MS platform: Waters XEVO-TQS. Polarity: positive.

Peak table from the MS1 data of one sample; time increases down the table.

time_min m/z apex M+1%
7.42 58.449 2.6e6 -
7.44 109.717 2.1e6 -
7.44 149.080 2.0e6 -
7.47 123.606 2.4e6 -
7.47 154.840 1.9e6 -
7.49 58.321 2.3e6 -
7.50 138.519 2.4e6 -
7.50 218.846 2.0e6 -
7.52 279.586 2.4e6 -
7.55 122.838 2.5e6 -
7.55 117.397 2.4e6 -
7.55 137.687 2.4e6 -
7.57 123.798 2.1e6 -
7.57 280.226 2.0e6 -
7.59 184.091 1.9e6 -
7.60 122.966 2.4e6 -
7.60 280.162 2.4e6 -
7.62 109.333 2.3e6 -
7.62 138.775 2.1e6 -
7.62 57.169 2.1e6 -
7.64 95.252 2.1e6 -
7.64 179.098 1.9e6 -
7.65 279.906 2.0e6 -
7.67 165.145 2.1e6 -
7.70 121.878 2.0e6 -
7.70 94.676 2.0e6 -
7.72 119.254 4.4e6 -
7.72 142.871 2.2e6 -
7.72 112.341 2.2e6 -
7.72 110.165 2.1e6 -
7.74 121.942 2.9e6 -
7.74 124.182 2.7e6 -
7.74 98.132 2.4e6 -
7.74 129.046 2.3e6 -
7.74 279.842 1.9e6 -
7.74 83.667 1.9e6 -
7.75 279.458 2.6e6 -
7.75 122.070 2.2e6 -
7.75 219.102 2.0e6 -
7.75 84.883 1.9e6 -
7.77 112.021 3.3e6 -
7.77 110.037 2.5e6 -
7.79 123.030 2.3e6 -
7.79 148.696 2.1e6 -
7.80 148.952 2.1e6 -
7.82 109.781 2.2e6 -
7.84 218.717 2.0e6 -
7.84 155.160 2.0e6 -
7.84 70.034 2.0e6 -
7.85 178.970 2.4e6 -
7.85 279.586 2.2e6 -
7.87 138.711 2.5e6 -
7.87 109.333 1.9e6 -
7.90 111.573 2.9e6 -
7.90 80.722 2.2e6 -
7.92 279.970 2.9e6 -
7.95 82.963 2.2e6 -
7.95 142.679 2.1e6 -
7.95 116.565 1.9e6 -
7.99 111.765 3.0e6 -
8.00 111.893 4.3e6 -
8.00 111.829 4.0e6 -
8.05 69.650 3.2e6 -
8.05 279.714 2.3e6 -
8.05 219.166 2.2e6 -
8.07 119.382 2.2e6 -
8.07 83.155 2.0e6 -
8.10 112.277 2.9e6 -
8.10 111.637 2.7e6 -
8.10 96.596 2.5e6 -
8.10 279.650 2.2e6 -
8.10 56.849 2.0e6 -
8.12 112.085 3.6e6 -
8.12 140.311 2.0e6 -
8.14 97.684 2.0e6 -
8.14 123.222 2.0e6 -
8.14 83.667 1.9e6 -
8.15 176.986 2.4e6 -
8.17 164.569 2.0e6 -
8.17 164.505 2.0e6 -
8.20 119.062 5.2e6 -
8.22 138.583 2.1e6 -
8.22 109.909 2.1e6 -
8.25 164.761 2.4e6 -
8.27 112.213 3.3e6 -
8.29 97.812 2.2e6 -
8.29 219.230 2.2e6 -
8.30 95.892 2.1e6 -
8.35 155.096 2.0e6 -
8.39 176.922 2.0e6 -
8.40 148.888 2.1e6 -
8.42 128.854 1.9e6 -
8.44 95.956 3.1e6 -
8.45 279.778 2.6e6 -
8.45 70.034 2.2e6 -
8.45 109.333 2.1e6 -
8.45 84.307 2.0e6 -
8.47 164.633 2.5e6 -
8.47 95.636 1.9e6 -
8.49 142.999 2.4e6 -
8.51 109.845 2.2e6 -
8.52 83.667 2.4e6 -
8.56 121.878 2.1e6 -
8.56 279.842 1.9e6 -
8.57 108.821 3.1e6 -
8.57 142.615 2.2e6 -
8.59 110.037 2.0e6 -
8.62 83.603 2.3e6 -
8.62 405.868 2.0e6 -
8.64 405.932 2.6e6 -
8.64 155.032 2.4e6 -
8.64 123.670 2.0e6 -
8.66 164.569 3.5e6 -
8.66 405.997 2.0e6 -
8.66 155.160 2.0e6 -
8.67 406.060 3.0e6 -
8.67 406.253 2.8e6 -
8.67 406.317 2.6e6 -
8.67 119.894 2.1e6 -
8.67 405.676 2.1e6 -
8.69 405.740 2.1e6 -
8.71 142.935 5.2e6 -
8.71 149.080 2.7e6 -
8.71 405.805 2.1e6 -
8.71 406.125 2.1e6 -
8.71 406.189 2.0e6 -
8.71 94.996 1.9e6 -
8.74 108.565 2.2e6 -
8.76 124.502 1.9e6 -
8.77 210.013 2.5e6 -
8.77 279.714 2.1e6 -
8.77 117.333 2.0e6 -
8.77 218.717 2.0e6 -
8.79 280.162 2.8e6 -
8.79 56.144 2.8e6 -
8.81 109.333 2.1e6 -
8.82 151.896 3.8e6 -
8.82 108.949 3.3e6 -
8.82 108.693 3.2e6 -
8.82 142.551 2.4e6 -
8.82 128.726 2.3e6 -
8.84 152.280 3.6e6 -
8.84 108.629 3.5e6 -
8.84 143.191 2.8e6 -
8.84 138.135 2.7e6 -
8.86 151.448 2.5e6 -
8.86 137.815 2.2e6 -
8.87 164.953 4.1e6 -
8.89 151.832 5.3e6 -
8.89 151.960 4.1e6 -
8.89 137.047 3.5e6 -
8.89 152.344 2.1e6 -
8.91 280.098 2.2e6 -
8.92 152.088 5.4e6 -
8.92 151.768 4.5e6 -
8.92 151.576 4.4e6 -
8.92 108.885 3.5e6 -
8.92 151.512 3.5e6 -
8.92 109.141 3.2e6 -
8.92 219.166 2.1e6 -
8.92 174.170 2.0e6 -
8.92 174.042 1.9e6 -
8.94 152.024 4.4e6 -
8.94 164.761 2.6e6 -
8.96 108.757 3.4e6 -
8.96 95.764 2.7e6 -
8.96 175.002 1.9e6 -
8.97 151.704 4.0e6 -
8.97 152.216 4.0e6 -
8.97 151.640 3.5e6 -
8.97 84.243 2.2e6 -
8.97 100.180 2.0e6 -
8.99 149.016 3.8e6 -
8.99 109.269 3.1e6 -
8.99 218.654 3.0e6 -
9.01 152.472 2.1e6 -
9.01 83.667 1.9e6 -
9.02 152.152 4.3e6 -
9.02 181.275 2.2e6 -
9.04 116.629 3.0e6 -
9.04 117.269 2.6e6 -
9.04 95.572 2.0e6 -
9.06 347.944 3.1e6 -
9.07 148.568 2.2e6 -
9.07 326.950 2.0e6 -
9.09 406.060 2.4e6 -
9.09 348.008 2.4e6 -
9.09 148.952 2.3e6 -
9.09 174.810 2.2e6 -
9.11 405.740 3.9e6 -
9.11 405.868 2.9e6 -
9.11 405.805 2.8e6 -
9.11 406.125 2.8e6 -
9.11 406.381 2.4e6 -
9.11 406.253 2.2e6 -
9.11 148.824 2.2e6 -
9.11 116.565 2.0e6 -
9.11 152.408 2.0e6 -
9.11 148.888 1.9e6 -
9.12 135.959 4.6e6 -
9.12 405.932 3.5e6 -
9.12 348.136 3.3e6 -
9.12 405.676 2.9e6 -
9.12 347.752 2.5e6 -
9.12 280.034 2.0e6 -
9.14 136.023 4.4e6 -
9.14 109.205 3.9e6 -
9.14 135.831 3.7e6 -
9.14 135.575 3.4e6 -
9.14 347.688 3.2e6 -
9.14 279.650 3.1e6 -
9.14 347.816 3.0e6 -
9.16 136.151 4.4e6 -
9.16 136.215 4.3e6 -
9.16 135.639 4.2e6 -
9.16 109.013 4.0e6 -
9.16 136.279 3.0e6 -
9.16 406.317 2.4e6 -
9.16 347.624 2.4e6 -
9.16 111.509 2.0e6 -
9.16 348.264 1.9e6 -
9.17 135.895 4.8e6 -
9.17 136.087 4.0e6 -
9.17 348.072 3.9e6 -
9.19 142.935 2.4e6 -
9.19 148.632 2.1e6 -
9.21 164.889 2.8e6 -
9.21 347.880 2.6e6 -
9.21 142.679 2.3e6 -
9.21 406.189 2.2e6 -
9.21 123.990 2.2e6 -
9.21 98.580 2.1e6 -
9.21 364.969 1.9e6 -
9.22 405.997 2.2e6 -
9.22 279.522 2.0e6 -
9.24 135.767 4.4e6 -
9.24 135.511 3.1e6 -
9.24 142.807 2.6e6 -
9.26 135.703 4.0e6 -
9.26 347.560 2.6e6 -
9.26 165.081 2.4e6 -
9.26 167.001 2.2e6 -
9.26 347.496 2.1e6 -
9.26 58.449 2.0e6 -
9.29 96.276 2.0e6 -
9.31 136.919 4.3e6 -
9.31 97.172 3.7e6 -
9.31 166.873 3.0e6 -
9.31 142.871 2.6e6 -
9.31 83.667 2.2e6 -
9.32 152.472 3.2e6 -
9.34 152.536 5.3e6 -
9.34 122.774 3.9e6 -
9.34 67.921 2.1e6 -
9.36 179.034 2.0e6 -
9.36 83.027 1.9e6 -
9.37 153.112 8.4e6 -
9.37 139.415 6.3e6 -
9.37 117.205 4.5e6 -
9.37 179.866 2.3e6 -
9.37 167.129 2.2e6 -
9.39 153.368 5.0e6 -
9.39 111.701 4.0e6 -
9.39 122.902 3.0e6 -
9.39 153.432 2.9e6 -
9.39 179.930 2.6e6 -
9.39 99.860 2.1e6 -
9.39 123.862 2.0e6 -
9.39 167.321 1.9e6 -
9.41 142.679 2.1e6 -
9.41 179.738 1.9e6 -
9.42 139.351 7.4e6 -
9.42 179.994 2.5e6 -
9.42 279.650 2.2e6 -
9.42 123.990 2.1e6 -
9.42 97.364 1.9e6 -
9.44 179.802 2.4e6 -
9.44 180.250 2.4e6 -
9.44 83.091 2.0e6 -
9.46 123.030 2.8e6 -
9.46 123.158 2.7e6 -
9.46 180.122 2.2e6 -
9.46 181.275 2.1e6 -
9.46 218.974 1.9e6 -
9.47 139.479 5.1e6 -
9.47 95.892 3.0e6 -
9.47 138.455 2.7e6 -
9.47 167.065 2.4e6 -
9.47 155.224 2.1e6 -
9.47 180.570 2.0e6 -
9.47 370.922 1.9e6 -
9.49 139.287 9.4e6 -
9.49 138.775 8.7e6 -
9.49 138.583 8.0e6 -
9.49 122.838 2.9e6 -
9.49 279.586 2.1e6 -
9.51 139.031 9.4e6 -
9.51 138.519 5.6e6 -
9.51 123.094 2.8e6 -
9.51 150.744 2.3e6 -
9.52 138.903 9.1e6 -
9.52 122.710 3.8e6 -
9.52 371.178 2.5e6 -
9.52 143.127 2.5e6 -
9.52 165.145 2.2e6 -
9.52 123.286 2.2e6 -
9.52 166.681 2.1e6 -
9.52 83.731 2.0e6 -
9.54 139.223 9.3e6 -
9.54 112.213 3.6e6 -
9.54 97.300 3.0e6 -
9.54 375.850 1.9e6 -
9.54 175.194 1.9e6 -
9.56 165.017 2.8e6 -
9.56 123.222 2.8e6 -
9.56 280.162 2.3e6 -
9.57 138.839 9.1e6 -
9.59 279.842 2.6e6 -
9.59 279.522 2.2e6 -
9.61 140.311 2.3e6 -
9.61 112.341 2.2e6 -
9.62 97.044 5.2e6 -
9.62 96.724 3.5e6 -
9.62 136.663 3.0e6 -
9.62 279.458 2.7e6 -
9.62 95.828 2.1e6 -
9.62 142.615 1.9e6 -
9.64 138.647 9.1e6 -
9.64 124.182 2.1e6 -
9.66 143.191 2.7e6 -
9.66 123.798 2.4e6 -
9.66 124.054 2.2e6 -
9.66 136.535 2.1e6 -
9.66 279.650 1.9e6 -
9.67 70.290 4.1e6 -
9.67 688.835 2.4e6 -
9.67 148.696 2.4e6 -
9.67 122.582 2.1e6 -
9.71 58.321 2.8e6 -
9.71 137.303 2.2e6 -
9.71 175.130 2.1e6 -
9.71 177.050 1.9e6 -
9.71 149.144 1.9e6 -
9.72 111.765 3.6e6 -
9.72 122.966 2.7e6 -
9.74 280.098 3.6e6 -
9.74 108.565 2.8e6 -
9.74 123.926 2.6e6 -
9.74 109.781 2.1e6 -
9.74 218.846 2.1e6 -
9.74 55.568 1.9e6 -
9.76 110.101 2.1e6 -
9.76 280.226 1.9e6 -
9.77 69.778 5.9e6 -
9.77 117.013 3.2e6 -
9.77 279.906 2.7e6 -
9.77 70.354 2.6e6 -
9.77 149.080 2.1e6 -
9.77 110.037 2.0e6 -
9.79 136.215 2.1e6 -
9.81 70.034 5.9e6 -
9.81 111.445 4.2e6 -
9.81 109.333 2.2e6 -
9.81 69.458 2.0e6 -
9.83 116.885 3.2e6 -
9.83 181.275 2.4e6 -
9.84 152.792 8.3e6 -
9.84 152.728 7.8e6 -
9.84 69.714 7.2e6 -
9.84 111.893 3.9e6 -
9.84 111.573 3.0e6 -
9.84 143.191 3.0e6 -
9.84 96.596 2.7e6 -
9.84 123.606 2.3e6 -
9.84 133.015 2.3e6 -
9.84 96.084 2.2e6 -
9.86 111.829 4.1e6 -
9.86 109.909 2.4e6 -
9.86 96.020 2.4e6 -
9.86 177.178 2.0e6 -
9.88 111.381 9.2e6 -
9.88 125.334 8.7e6 -
9.88 153.368 4.3e6 -
9.88 125.462 2.8e6 -
9.88 109.653 1.9e6 -
9.88 143.255 1.9e6 -
9.89 124.566 7.5e6 -
9.89 153.304 5.6e6 -
9.89 83.027 4.4e6 -
9.89 109.077 3.5e6 -
9.89 562.617 3.0e6 -
9.89 95.700 2.4e6 -
9.89 56.273 2.2e6 -
9.89 67.729 2.2e6 -
9.91 152.856 7.8e6 -
9.91 123.222 2.5e6 -
9.91 140.247 2.1e6 -
9.91 415.213 2.0e6 -
9.93 152.920 7.2e6 -
9.93 69.522 4.4e6 -
